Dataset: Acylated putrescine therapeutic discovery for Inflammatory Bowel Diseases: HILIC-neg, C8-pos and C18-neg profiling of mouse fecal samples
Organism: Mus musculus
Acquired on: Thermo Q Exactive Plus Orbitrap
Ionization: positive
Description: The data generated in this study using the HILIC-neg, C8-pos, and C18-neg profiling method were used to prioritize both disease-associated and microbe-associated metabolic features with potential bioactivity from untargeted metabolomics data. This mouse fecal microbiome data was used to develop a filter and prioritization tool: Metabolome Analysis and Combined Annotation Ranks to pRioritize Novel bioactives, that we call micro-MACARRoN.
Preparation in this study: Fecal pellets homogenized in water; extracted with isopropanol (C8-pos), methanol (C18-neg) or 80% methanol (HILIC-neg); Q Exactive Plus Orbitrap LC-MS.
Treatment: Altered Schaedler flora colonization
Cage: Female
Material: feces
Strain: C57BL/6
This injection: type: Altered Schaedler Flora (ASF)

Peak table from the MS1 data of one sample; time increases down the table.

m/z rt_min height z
863.675 10.33 4.6e5 1
913.770 10.33 3.4e5 1
919.729 10.33 1.9e5 -
917.721 10.34 8.5e5 -
912.766 10.34 5.6e5 -
918.725 10.35 5.1e5 -
686.643 10.36 4.4e5 1
664.661 10.37 4.1e5 1
744.630 10.37 1.9e5 1
910.751 10.40 5.2e5 1
915.707 10.40 4.3e5 1
675.591 10.41 2.0e5 1
659.596 10.44 2.6e5 1
889.770 10.45 8.1e5 -
902.782 10.45 1.8e5 1
890.774 10.46 2.6e5 -
583.465 10.46 1.2e6 1
576.551 10.46 6.3e5 1
567.491 10.46 5.3e5 -
666.677 10.46 3.2e5 1
688.659 10.46 2.6e5 1
835.601 10.48 5.8e5 1
568.494 10.48 2.6e5 -
736.645 10.48 2.6e5 1
828.688 10.48 6.3e5 1
817.612 10.48 2.8e5 1
690.583 10.48 2.8e5 1
664.661 10.49 6.8e5 1
686.643 10.49 2.5e5 1
937.758 10.52 2.0e5 1
612.594 10.52 2.5e5 1
802.727 10.53 3.9e5 1
886.751 10.54 5.5e5 1
978.713 10.54 2.2e5 1
700.659 10.54 4.3e5 1
678.677 10.54 3.9e5 1
956.730 10.54 6.5e5 1
891.706 10.54 3.7e5 1
972.696 10.54 3.4e5 -
550.557 10.58 4.1e5 1
914.782 10.58 3.3e5 1
555.512 10.58 2.1e5 1
919.737 10.58 5.1e5 1
762.662 10.58 1.9e5 1
865.691 10.59 2.6e5 1
869.723 10.60 8.1e5 1
864.767 10.61 5.5e5 1
712.645 10.61 3.6e5 1
717.600 10.61 2.5e5 1
576.572 10.61 2.3e5 1
581.528 10.61 2.2e5 1
702.674 10.63 4.0e5 1
680.692 10.64 5.0e5 1
759.605 10.64 1.9e5 -
754.650 10.64 2.0e5 1
836.656 10.65 3.5e5 1
841.611 10.66 5.3e5 1
666.583 10.68 2.4e5 1
678.677 10.69 8.3e5 1
700.659 10.69 3.9e5 1
895.738 10.70 9.3e5 -
890.782 10.70 6.9e5 1
727.623 10.70 3.6e5 1
992.728 10.70 2.6e5 -
722.667 10.70 2.2e5 1
950.771 10.71 9.0e5 1
970.746 10.71 6.8e5 1
896.741 10.71 5.2e5 1
986.711 10.71 3.7e5 1
816.742 10.71 4.8e5 1
551.425 10.72 3.2e5 1
738.661 10.72 2.7e5 1
912.766 10.75 5.8e5 1
917.722 10.75 4.7e5 1
661.611 10.77 3.3e5 1
826.672 10.77 4.8e5 1
833.585 10.77 4.1e5 1
703.623 10.79 2.2e5 -
921.753 10.82 1.9e5 1
397.383 10.85 2.1e5 -
687.627 10.85 2.1e5 -
715.600 10.85 3.5e5 1
893.721 10.89 3.6e5 1
888.766 10.89 3.5e5 1
962.779 10.89 2.0e5 1
409.312 10.94 2.1e5 -
306.277 10.95 5.9e5 -
897.753 10.95 2.2e5 1
252.046 10.95 2.5e5 -
740.677 10.97 1.1e6 1
745.633 10.97 8.1e5 1
773.621 10.97 8.0e5 1
754.692 10.97 1.9e5 -
789.595 10.98 2.2e5 1
768.666 10.98 6.6e5 1
919.737 10.99 2.8e5 -
914.781 10.99 3.3e5 -
915.785 11.00 1.9e5 -
857.584 11.01 2.9e5 1
854.681 11.01 4.4e5 1
